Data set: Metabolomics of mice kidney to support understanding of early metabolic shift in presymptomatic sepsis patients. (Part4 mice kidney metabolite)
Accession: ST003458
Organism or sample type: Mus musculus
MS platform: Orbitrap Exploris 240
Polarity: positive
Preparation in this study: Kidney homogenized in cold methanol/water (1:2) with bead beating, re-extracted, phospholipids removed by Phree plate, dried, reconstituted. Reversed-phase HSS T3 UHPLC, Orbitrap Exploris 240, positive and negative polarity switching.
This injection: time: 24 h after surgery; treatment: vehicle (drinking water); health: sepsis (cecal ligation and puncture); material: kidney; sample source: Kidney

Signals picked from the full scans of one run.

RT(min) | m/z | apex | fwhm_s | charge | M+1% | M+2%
4.56 | 251.106 | 3.3e5 | 3 | - | - | -
4.56 | 337.192 | 3.1e5 | 3 | - | - | -
4.56 | 252.965 | 3.0e5 | 3 | - | - | -
4.56 | 363.181 | 2.6e5 | 3 | - | - | -
4.56 | 154.025 | 2.5e5 | 2 | - | - | -
4.57 | 344.709 | 1.3e6 | 2 | 2 | 30 | -
4.57 | 276.101 | 8.9e5 | 4 | - | - | -
4.57 | 468.601 | 4.4e5 | 3 | - | - | -
4.57 | 208.653 | 4.2e5 | 4 | 2 | 16 | -
4.57 | 245.113 | 2.7e5 | 3 | - | - | -
4.57 | 244.129 | 2.6e5 | 3 | - | - | -
4.58 | 360.188 | 2.8e5 | 3 | 1 | 14 | -
4.58 | 147.076 | 2.7e5 | 3 | - | - | -
4.59 | 310.140 | 1.3e6 | 3 | - | - | -
4.59 | 262.140 | 1.1e6 | 5 | 1 | 11 | -
4.59 | 229.118 | 8.2e5 | 3 | 1 | 13 | -
4.59 | 197.090 | 7.3e5 | 3 | - | - | -
4.59 | 347.229 | 6.6e5 | 3 | - | - | -
4.59 | 254.489 | 6.5e5 | 3 | 3 | 45 | -
4.59 | 383.229 | 5.1e5 | 3 | - | - | -
4.59 | 287.682 | 5.1e5 | 3 | - | - | -
4.59 | 508.299 | 4.4e5 | 3 | 2 | 49 | -
4.59 | 282.143 | 3.7e5 | 3 | - | - | -
4.59 | 143.082 | 3.3e5 | 3 | - | - | -
4.59 | 290.135 | 3.1e5 | 5 | - | - | -
4.59 | 319.161 | 2.7e5 | 4 | - | - | -
4.59 | 297.108 | 2.7e5 | 3 | - | - | -
4.60 | 283.129 | 1.5e6 | 3 | 1 | 13 | -
4.60 | 374.240 | 7.5e5 | 3 | - | - | -
4.60 | 344.147 | 6.0e5 | 3 | - | - | -
4.60 | 277.158 | 4.4e5 | 3 | - | - | -
4.60 | 346.172 | 3.5e5 | 3 | - | - | -
4.60 | 255.132 | 3.0e5 | 3 | - | - | -
4.60 | 215.139 | 2.7e5 | 3 | - | - | -
4.61 | 113.035 | 1.8e6 | 3 | - | - | -
4.61 | 267.059 | 1.8e6 | 3 | - | - | -
4.61 | 468.220 | 7.4e5 | 3 | 1 | 23 | -
4.61 | 245.077 | 4.9e5 | 3 | - | - | -
4.61 | 410.234 | 4.5e5 | 2 | - | - | -
4.61 | 118.123 | 2.4e5 | 3 | - | - | -
4.63 | 422.256 | 1.0e6 | 3 | 2 | 46 | -
4.63 | 499.236 | 8.6e5 | 3 | 2 | 50 | -
4.63 | 150.058 | 8.0e5 | 3 | 1 | 8 | -
4.63 | 217.118 | 7.8e5 | 3 | - | - | -
4.63 | 90.055 | 4.3e5 | 3 | - | - | -
4.63 | 464.801 | 3.8e5 | 3 | - | - | -
4.63 | 402.246 | 3.7e5 | 3 | - | - | -
4.63 | 116.071 | 3.3e5 | 21 | - | - | -
4.63 | 331.198 | 2.8e5 | 3 | - | - | -
4.63 | 243.077 | 2.4e5 | 3 | - | - | -
4.64 | 331.234 | 1.5e6 | 3 | 1 | 14 | -
4.64 | 390.704 | 7.1e5 | 3 | - | - | -
4.64 | 361.220 | 2.9e5 | 3 | 1 | 20 | -
4.64 | 530.293 | 2.4e5 | 3 | - | - | -
4.64 | 341.193 | 2.4e5 | 2 | - | - | -
4.64 | 265.650 | 2.4e5 | 3 | - | - | -
4.65 | 214.119 | 1.8e6 | 3 | 1 | 10 | 16
4.65 | 215.103 | 1.7e6 | 3 | 1 | 9 | -
4.65 | 278.117 | 1.4e6 | 3 | - | - | -
4.65 | 391.699 | 5.4e5 | 2 | 2 | 42 | -
4.65 | 267.145 | 4.2e5 | 3 | - | - | -
4.65 | 261.090 | 2.9e5 | 3 | - | - | -
4.66 | 248.653 | 1.1e6 | 3 | 2 | 27 | -
4.66 | 373.220 | 4.8e5 | 3 | 2 | 35 | -
4.66 | 244.171 | 4.7e5 | 3 | 2 | 22 | -
4.66 | 259.104 | 4.7e5 | 3 | - | - | -
4.66 | 319.696 | 4.6e5 | 2 | - | - | -
4.66 | 86.060 | 2.8e5 | 3 | - | - | -
4.66 | 287.669 | 2.7e5 | 3 | - | - | -
4.67 | 373.256 | 1.9e6 | 3 | 1 | 17 | -
4.67 | 338.075 | 1.7e6 | 3 | - | - | -
4.67 | 350.181 | 1.1e6 | 3 | 1 | 18 | -
4.67 | 388.255 | 6.8e5 | 3 | 1 | 21 | -
4.67 | 112.050 | 5.4e5 | 3 | - | - | -
4.67 | 196.181 | 4.4e5 | 3 | - | - | -
4.67 | 496.299 | 3.9e5 | 3 | - | - | -
4.67 | 486.267 | 2.7e5 | 3 | - | - | -
4.67 | 489.267 | 2.4e5 | 3 | - | - | -
4.68 | 282.142 | 9.0e5 | 3 | - | - | -
4.68 | 147.076 | 4.2e5 | 3 | - | - | -
4.68 | 243.134 | 3.4e5 | 3 | - | - | -
4.68 | 383.138 | 2.8e5 | 3 | - | - | -
4.69 | 327.682 | 1.2e6 | 3 | - | - | -
4.69 | 237.163 | 5.7e5 | 3 | - | - | -
4.69 | 144.065 | 5.2e5 | 4 | - | - | -
4.69 | 235.129 | 5.1e5 | 3 | - | - | -
4.69 | 340.187 | 4.2e5 | 3 | - | - | -
4.69 | 233.113 | 4.2e5 | 5 | - | - | -
4.69 | 332.193 | 3.3e5 | 3 | - | - | -
4.69 | 255.095 | 3.2e5 | 4 | - | - | -
4.70 | 222.656 | 1.4e6 | 3 | 2 | 18 | -
4.70 | 258.156 | 7.0e5 | 3 | 2 | 22 | -
4.70 | 316.162 | 3.3e5 | 3 | - | - | -
4.70 | 359.204 | 3.0e5 | 2 | - | - | -
4.70 | 265.085 | 2.8e5 | 3 | - | - | -
4.72 | 530.634 | 1.4e6 | 3 | 3 | 102 | -
4.72 | 124.052 | 1.3e6 | 3 | 1 | 9 | -
4.72 | 258.174 | 6.7e5 | 5 | 2 | 24 | -
4.72 | 303.166 | 4.4e5 | 4 | - | - | -
4.72 | 282.169 | 4.0e5 | 4 | 2 | 31 | -
4.72 | 357.250 | 3.5e5 | 3 | - | - | -
4.73 | 80.049 | 1.0e6 | 9 | - | - | -
4.73 | 322.222 | 5.8e5 | 3 | - | - | -
4.73 | 307.025 | 5.7e5 | 3 | - | - | -
4.73 | 347.028 | 4.1e5 | 3 | - | - | -
4.73 | 309.023 | 3.4e5 | 3 | - | - | -
4.73 | 359.240 | 3.3e5 | 3 | - | - | -
4.73 | 79.042 | 3.1e5 | 3 | - | - | -
4.73 | 222.980 | 3.0e5 | 3 | - | - | -
4.73 | 345.028 | 3.0e5 | 3 | - | - | -
4.74 | 185.165 | 1.2e6 | 3 | 1 | 9 | -
4.74 | 117.959 | 9.6e5 | 22 | - | - | -
4.74 | 90.055 | 3.2e5 | 6 | - | - | -
4.74 | 203.103 | 2.7e5 | 3 | - | - | -
4.74 | 114.055 | 2.4e5 | 3 | - | - | -
4.75 | 251.106 | 1.5e6 | 3 | - | - | -
4.75 | 269.161 | 1.0e6 | 3 | - | - | -
4.75 | 416.262 | 7.8e5 | 3 | 1 | 25 | -
4.75 | 272.160 | 6.3e5 | 3 | 1 | 25 | -
4.75 | 384.188 | 5.8e5 | 3 | - | - | -
4.75 | 245.113 | 3.8e5 | 3 | - | - | -
4.75 | 279.137 | 3.3e5 | 4 | - | - | -
4.75 | 356.193 | 3.2e5 | 2 | - | - | -
4.75 | 343.209 | 2.9e5 | 3 | - | - | -
4.75 | 120.065 | 2.4e5 | 3 | - | - | -
4.76 | 86.096 | 1.9e6 | 3 | 1 | 5 | -
4.76 | 255.132 | 6.2e5 | 3 | - | - | -
4.76 | 287.687 | 5.8e5 | 3 | 2 | 26 | -
4.76 | 318.166 | 3.8e5 | 3 | 1 | 14 | -
4.76 | 386.251 | 2.9e5 | 2 | - | - | -
4.76 | 333.074 | 2.5e5 | 3 | - | - | -
4.77 | 373.232 | 6.2e5 | 3 | 2 | 36 | -
4.77 | 418.717 | 3.9e5 | 3 | - | - | -
4.77 | 527.278 | 2.5e5 | 3 | 2 | 58 | -
4.78 | 373.219 | 4.3e5 | 3 | - | - | -
4.78 | 208.653 | 3.0e5 | 3 | - | - | -
4.79 | 233.113 | 1.9e6 | 3 | 1 | 11 | -
4.79 | 301.187 | 1.6e6 | 3 | 2 | 32 | -
4.79 | 166.072 | 6.4e5 | 3 | - | - | -
4.79 | 264.144 | 5.5e5 | 6 | 1 | 12 | 5
4.79 | 427.230 | 3.8e5 | 3 | - | - | -
4.79 | 269.150 | 3.2e5 | 3 | - | - | -
4.79 | 326.704 | 2.8e5 | 3 | - | - | -
4.79 | 280.153 | 2.6e5 | 3 | - | - | -
4.81 | 276.155 | 1.0e6 | 3 | 2 | 18 | -
4.81 | 112.050 | 7.2e5 | 3 | - | - | -
4.81 | 488.265 | 6.1e5 | 3 | 2 | 43 | -
4.81 | 278.676 | 5.2e5 | 3 | - | - | -
4.81 | 359.240 | 4.3e5 | 3 | - | - | -
4.81 | 322.080 | 3.9e5 | 3 | - | - | -
4.81 | 339.059 | 3.2e5 | 3 | - | - | -
4.81 | 313.175 | 3.1e5 | 2 | - | - | -
4.82 | 340.198 | 1.2e6 | 3 | - | - | -
4.82 | 398.204 | 4.8e5 | 3 | - | - | -
4.82 | 407.207 | 4.4e5 | 3 | - | - | -
4.82 | 250.153 | 4.3e5 | 2 | - | - | -
4.82 | 637.347 | 4.0e5 | 3 | 2 | 63 | -
4.82 | 72.044 | 3.4e5 | 3 | - | - | -
4.82 | 229.155 | 2.7e5 | 3 | - | - | -
4.82 | 348.177 | 2.5e5 | 3 | - | - | -
4.83 | 460.249 | 4.6e5 | 3 | 3 | 57 | -
4.83 | 409.220 | 4.6e5 | 3 | - | - | -
4.83 | 290.135 | 3.6e5 | 4 | - | - | -
4.83 | 592.656 | 3.4e5 | 2 | 3 | 93 | -
4.83 | 236.128 | 2.9e5 | 8 | 1 | 14 | -
4.83 | 225.645 | 2.6e5 | 3 | - | - | -
4.84 | 279.137 | 4.0e5 | 3 | - | - | -
4.84 | 264.101 | 4.0e5 | 3 | - | - | -
4.84 | 156.138 | 3.2e5 | 3 | - | - | -
4.84 | 445.277 | 3.1e5 | 3 | - | - | -
4.84 | 395.204 | 2.5e5 | 3 | - | - | -
4.85 | 416.262 | 1.2e6 | 3 | 1 | 16 | -
4.85 | 260.149 | 8.7e5 | 3 | - | - | -
4.85 | 228.087 | 4.6e5 | 4 | 1 | 10 | -
4.85 | 311.124 | 4.4e5 | 3 | - | - | -
4.85 | 388.219 | 4.0e5 | 3 | - | - | -
4.85 | 476.283 | 3.6e5 | 3 | - | - | -
4.85 | 185.092 | 3.4e5 | 3 | - | - | -
4.85 | 384.188 | 3.3e5 | 3 | 1 | 19 | -
4.85 | 309.203 | 2.9e5 | 3 | 2 | 26 | -
4.86 | 215.103 | 1.8e6 | 3 | 1 | 9 | -
4.86 | 359.265 | 1.5e6 | 3 | - | - | -
4.86 | 252.159 | 8.1e5 | 10 | 1 | 15 | -
4.86 | 258.174 | 5.0e5 | 3 | - | - | -
4.86 | 318.177 | 4.9e5 | 3 | - | - | -
4.86 | 409.245 | 4.1e5 | 3 | - | - | -
4.86 | 273.180 | 3.6e5 | 2 | - | - | -
4.86 | 323.206 | 3.0e5 | 3 | - | - | -
4.88 | 232.124 | 8.9e5 | 3 | - | - | -
4.88 | 345.213 | 8.9e5 | 3 | - | - | -
4.88 | 463.241 | 7.3e5 | 3 | - | - | -
4.88 | 445.733 | 4.6e5 | 2 | 2 | 55 | -
4.88 | 288.156 | 3.1e5 | 3 | - | - | -
4.88 | 74.060 | 2.8e5 | 44 | - | - | -
4.88 | 104.071 | 2.7e5 | 4 | - | - | -
4.88 | 306.166 | 2.6e5 | 3 | - | - | -
4.89 | 357.717 | 6.7e5 | 3 | 2 | 38 | -
4.89 | 260.160 | 4.7e5 | 3 | 1 | 13 | -
4.89 | 375.236 | 3.9e5 | 3 | - | - | -
4.89 | 171.113 | 3.0e5 | 3 | - | - | -
4.89 | 227.100 | 3.0e5 | 3 | - | - | -
4.90 | 317.182 | 6.7e5 | 3 | - | - | -
4.90 | 304.187 | 4.5e5 | 3 | - | - | -
4.90 | 292.420 | 3.5e5 | 3 | - | - | -
4.90 | 415.194 | 3.3e5 | 3 | 2 | 44 | -
4.90 | 331.198 | 2.8e5 | 3 | - | - | -
4.90 | 603.263 | 2.6e5 | 3 | - | - | -
4.90 | 380.713 | 2.6e5 | 3 | - | - | -
4.91 | 389.223 | 1.7e6 | 3 | 3 | 66 | -
4.91 | 337.191 | 7.7e5 | 3 | 2 | 30 | -
4.91 | 292.169 | 6.2e5 | 3 | - | - | -
4.91 | 583.332 | 4.2e5 | 3 | 2 | 72 | -
4.91 | 308.698 | 3.4e5 | 3 | - | - | -
4.91 | 271.182 | 3.3e5 | 3 | - | - | -
4.91 | 336.729 | 3.0e5 | 3 | - | - | -
4.91 | 290.171 | 3.0e5 | 3 | 1 | 12 | -
4.91 | 435.202 | 2.7e5 | 3 | - | - | -
4.91 | 402.247 | 2.7e5 | 5 | - | - | -
4.91 | 293.674 | 2.7e5 | 3 | - | - | -
4.91 | 289.151 | 2.7e5 | 3 | - | - | -
4.92 | 359.240 | 1.8e6 | 3 | 1 | 15 | -
4.92 | 317.698 | 1.2e6 | 3 | 2 | 32 | -
4.92 | 222.656 | 1.2e6 | 3 | 2 | 20 | -
4.92 | 535.306 | 9.8e5 | 3 | 3 | 69 | -
4.92 | 270.648 | 5.9e5 | 3 | - | - | -
4.92 | 212.135 | 5.8e5 | 2 | - | - | -
4.92 | 164.057 | 5.6e5 | 3 | - | - | -
4.92 | 388.238 | 4.0e5 | 3 | - | - | -
4.92 | 165.041 | 3.5e5 | 3 | - | - | -
4.92 | 251.166 | 3.5e5 | 3 | - | - | -
4.92 | 367.701 | 2.7e5 | 3 | 2 | 43 | -
4.93 | 113.035 | 1.1e6 | 3 | - | - | -
4.93 | 154.050 | 7.3e5 | 3 | - | - | -
4.93 | 175.048 | 3.7e5 | 2 | - | - | -
4.93 | 81.033 | 2.9e5 | 3 | - | - | -
4.93 | 489.249 | 2.8e5 | 3 | - | - | -
4.93 | 121.051 | 2.8e5 | 3 | - | - | -
4.93 | 336.711 | 2.6e5 | 3 | - | - | -
4.94 | 356.745 | 1.9e6 | 3 | 2 | 36 | -
4.94 | 253.118 | 1.6e6 | 3 | - | - | -
4.94 | 359.265 | 1.2e6 | 3 | 1 | 17 | -
4.94 | 430.241 | 1.1e6 | 3 | - | - | -
4.94 | 291.672 | 9.5e5 | 3 | - | - | -
4.94 | 311.665 | 3.8e5 | 2 | - | - | -
4.94 | 238.144 | 2.7e5 | 12 | - | - | -
4.95 | 270.156 | 1.7e6 | 3 | 2 | 27 | -
4.95 | 398.204 | 1.5e6 | 3 | 1 | 19 | -
4.95 | 352.697 | 5.4e5 | 3 | - | - | -
4.95 | 262.165 | 5.2e5 | 3 | - | - | -
4.95 | 418.266 | 4.0e5 | 3 | - | - | -
4.95 | 432.221 | 3.8e5 | 3 | - | - | -
4.95 | 457.241 | 3.4e5 | 3 | 2 | 49 | -
4.95 | 262.140 | 3.0e5 | 3 | - | - | -
4.97 | 320.171 | 9.0e5 | 3 | 1 | 15 | -
4.97 | 301.151 | 8.3e5 | 3 | 1 | 16 | -
4.97 | 381.214 | 6.3e5 | 3 | 1 | 18 | -
4.97 | 112.050 | 4.2e5 | 3 | - | - | -
4.97 | 345.225 | 4.0e5 | 6 | - | - | -
4.97 | 323.133 | 3.7e5 | 3 | - | - | -
4.97 | 316.690 | 3.1e5 | 4 | - | - | -
4.97 | 221.092 | 2.7e5 | 3 | - | - | -
4.97 | 201.073 | 2.6e5 | 3 | - | - | -
4.97 | 284.122 | 2.5e5 | 3 | - | - | -
4.97 | 375.224 | 2.4e5 | 3 | - | - | -
4.98 | 350.733 | 9.0e5 | 3 | 2 | 35 | -
4.98 | 258.174 | 8.8e5 | 3 | 2 | 20 | -
4.98 | 244.171 | 7.1e5 | 3 | 2 | 21 | -
4.98 | 465.293 | 6.9e5 | 3 | 3 | 83 | -
4.98 | 231.134 | 5.7e5 | 3 | - | - | -
4.98 | 264.144 | 5.5e5 | 6 | 1 | 13 | -
4.98 | 484.300 | 4.6e5 | 2 | 3 | 83 | -
4.98 | 374.240 | 4.3e5 | 3 | - | - | -
4.98 | 176.092 | 4.0e5 | 3 | - | - | -
4.98 | 246.134 | 3.5e5 | 6 | - | - | -
4.98 | 301.134 | 3.1e5 | 3 | 1 | 19 | -
4.98 | 697.436 | 3.1e5 | 3 | 2 | 71 | -
4.98 | 432.257 | 2.9e5 | 4 | - | - | -
4.98 | 86.060 | 2.7e5 | 3 | - | - | -
4.99 | 388.256 | 4.8e5 | 5 | - | - | -
4.99 | 385.129 | 4.0e5 | 3 | - | - | -
4.99 | 445.241 | 3.3e5 | 3 | 3 | 80 | -
4.99 | 564.841 | 2.9e5 | 3 | - | - | -
4.99 | 392.251 | 2.7e5 | 3 | 2 | 34 | -
4.99 | 368.229 | 2.7e5 | 3 | - | - | -
4.99 | 371.756 | 2.4e5 | 3 | - | - | -
5.00 | 455.273 | 6.8e5 | 3 | 2 | 45 | -
5.00 | 405.271 | 5.4e5 | 2 | - | - | -
5.00 | 417.246 | 5.4e5 | 3 | - | - | -
5.00 | 402.271 | 4.6e5 | 3 | - | - | -
5.00 | 266.111 | 3.4e5 | 3 | - | - | -
5.00 | 293.693 | 3.3e5 | 3 | - | - | -
5.00 | 303.851 | 3.2e5 | 3 | 3 | 60 | -
5.00 | 405.228 | 2.8e5 | 3 | - | - | -
5.00 | 246.206 | 2.7e5 | 3 | - | - | -
5.01 | 467.267 | 1.5e6 | 3 | 2 | 46 | -
5.01 | 380.227 | 1.0e6 | 3 | 2 | 32 | -
5.01 | 225.121 | 9.7e5 | 3 | - | - | -
5.01 | 222.112 | 9.3e5 | 12 | - | - | -
5.01 | 318.155 | 7.2e5 | 3 | 1 | 17 | -
5.01 | 389.251 | 5.9e5 | 3 | - | - | -
5.01 | 402.247 | 5.2e5 | 3 | - | - | -
5.01 | 263.124 | 5.2e5 | 3 | - | - | -
5.01 | 411.733 | 4.3e5 | 3 | - | - | -
5.01 | 425.216 | 2.6e5 | 3 | - | - | -
5.02 | 340.198 | 1.2e6 | 3 | 1 | 16 | -
5.02 | 328.696 | 9.4e5 | 3 | 2 | 35 | -
5.02 | 461.666 | 6.2e5 | 3 | 3 | 64 | -
5.02 | 478.268 | 5.7e5 | 5 | 1 | 25 | -
5.02 | 246.145 | 4.9e5 | 3 | - | - | -
5.02 | 489.249 | 3.8e5 | 6 | - | - | -
5.02 | 487.360 | 3.4e5 | 3 | - | - | -
5.02 | 258.187 | 2.7e5 | 3 | - | - | -
5.02 | 397.711 | 2.6e5 | 2 | - | - | -
5.02 | 276.169 | 2.5e5 | 3 | - | - | -
5.03 | 436.272 | 1.4e6 | 3 | 2 | 38 | -
5.03 | 326.182 | 1.0e6 | 3 | 1 | 13 | -
5.03 | 257.113 | 8.8e5 | 3 | 1 | 10 | -
5.03 | 359.265 | 8.5e5 | 3 | - | - | -
5.03 | 80.049 | 6.4e5 | 3 | - | - | -
5.03 | 155.081 | 6.0e5 | 3 | - | - | -
5.03 | 466.241 | 5.8e5 | 3 | - | - | -
5.03 | 437.250 | 5.7e5 | 3 | 1 | 15 | -
5.03 | 317.218 | 2.7e5 | 5 | - | - | -
5.03 | 363.740 | 2.6e5 | 3 | - | - | -
5.03 | 287.177 | 2.5e5 | 3 | 2 | 37 | -
5.03 | 443.225 | 2.5e5 | 3 | - | - | -
5.03 | 238.642 | 2.5e5 | 3 | - | - | -
5.05 | 276.144 | 1.9e6 | 3 | - | - | -
5.05 | 459.293 | 1.3e6 | 3 | - | - | -
5.05 | 471.220 | 8.0e5 | 3 | - | - | -
5.05 | 317.182 | 6.2e5 | 4 | 1 | 14 | -
5.05 | 530.305 | 4.8e5 | 3 | - | - | -
5.05 | 243.134 | 3.2e5 | 3 | - | - | -
5.05 | 279.677 | 3.1e5 | 3 | - | - | -
5.05 | 283.126 | 2.9e5 | 3 | - | - | -
5.05 | 377.702 | 2.4e5 | 3 | - | - | -
5.06 | 307.044 | 1.2e6 | 3 | 1 | 12 | 7
5.06 | 187.108 | 9.2e5 | 3 | - | - | -
5.06 | 153.066 | 8.6e5 | 3 | - | - | -
5.06 | 388.256 | 8.5e5 | 3 | 1 | 15 | -
5.06 | 409.220 | 7.3e5 | 3 | - | - | -
5.06 | 575.125 | 6.3e5 | 3 | - | - | -
5.06 | 455.225 | 4.0e5 | 3 | - | - | -
5.06 | 138.043 | 3.5e5 | 3 | - | - | -
5.06 | 398.203 | 3.4e5 | 3 | - | - | -
5.06 | 422.238 | 2.6e5 | 3 | 2 | 47 | -
5.06 | 369.013 | 2.5e5 | 3 | - | - | -
5.06 | 599.090 | 2.4e5 | 3 | - | - | -
5.07 | 375.235 | 8.5e5 | 3 | 1 | 13 | -
5.07 | 129.055 | 6.8e5 | 3 | - | - | -
5.07 | 258.145 | 5.4e5 | 5 | 1 | 15 | -
5.07 | 478.288 | 5.2e5 | 3 | 2 | 46 | -
5.07 | 130.086 | 2.8e5 | 4 | - | - | -
5.07 | 432.258 | 2.8e5 | 3 | - | - | -
5.07 | 385.208 | 2.6e5 | 7 | 1 | 18 | -
5.07 | 372.170 | 2.5e5 | 2 | - | - | -
5.07 | 478.770 | 2.4e5 | 3 | - | - | -
5.08 | 515.793 | 1.7e6 | 3 | 2 | 54 | -
5.08 | 319.709 | 1.7e6 | 3 | 2 | 36 | -
5.08 | 201.123 | 1.4e6 | 3 | - | - | -
5.08 | 417.246 | 1.0e6 | 5 | 1 | 20 | -
5.08 | 430.223 | 8.8e5 | 3 | 2 | 41 | -
5.08 | 288.144 | 6.6e5 | 3 | - | - | -
5.08 | 316.187 | 5.8e5 | 3 | - | - | -
5.08 | 502.786 | 5.3e5 | 3 | 2 | 50 | -
5.08 | 336.724 | 5.2e5 | 3 | - | - | -
5.08 | 583.320 | 4.8e5 | 3 | 2 | 68 | -
5.08 | 501.267 | 3.9e5 | 3 | 1 | 26 | -
5.08 | 207.080 | 3.5e5 | 3 | - | - | -
5.09 | 274.176 | 1.7e6 | 3 | 1 | 11 | -
5.09 | 307.122 | 1.2e6 | 3 | - | - | -
5.09 | 427.267 | 9.2e5 | 3 | 2 | 42 | -
5.09 | 223.118 | 8.6e5 | 16 | 1 | 12 | -
5.09 | 199.144 | 5.3e5 | 3 | - | - | -
5.09 | 225.645 | 3.6e5 | 3 | - | - | -
5.09 | 388.154 | 3.4e5 | 3 | - | - | -
5.09 | 296.158 | 3.4e5 | 3 | - | - | -
5.09 | 269.161 | 3.0e5 | 3 | - | - | -
5.09 | 427.230 | 2.8e5 | 3 | - | - | -
5.09 | 479.255 | 2.7e5 | 3 | - | - | -
5.09 | 421.722 | 2.4e5 | 3 | - | - | -
5.09 | 490.252 | 2.4e5 | 3 | - | - | -
5.10 | 303.166 | 1.1e6 | 3 | - | - | -
5.10 | 359.265 | 9.4e5 | 3 | 1 | 16 | -
5.10 | 374.240 | 8.6e5 | 3 | - | - | -
5.10 | 269.113 | 6.6e5 | 3 | - | - | -
5.10 | 529.273 | 4.8e5 | 3 | - | - | -
5.10 | 245.100 | 4.3e5 | 22 | - | - | -
5.10 | 239.648 | 4.0e5 | 2 | - | - | -
5.10 | 325.148 | 3.4e5 | 3 | - | - | -
5.11 | 284.099 | 1.4e6 | 3 | - | - | -
5.11 | 152.057 | 1.3e6 | 3 | - | - | -
5.11 | 399.259 | 1.0e6 | 3 | 2 | 47 | -
5.11 | 482.613 | 7.3e5 | 3 | 3 | 72 | -
5.11 | 399.923 | 5.8e5 | 3 | 3 | 68 | -
5.11 | 306.081 | 4.3e5 | 2 | - | - | -
5.11 | 422.256 | 3.2e5 | 3 | - | - | -
5.11 | 374.204 | 3.0e5 | 3 | - | - | -
5.11 | 347.193 | 2.8e5 | 6 | - | - | -
5.11 | 402.308 | 2.8e5 | 3 | - | - | -
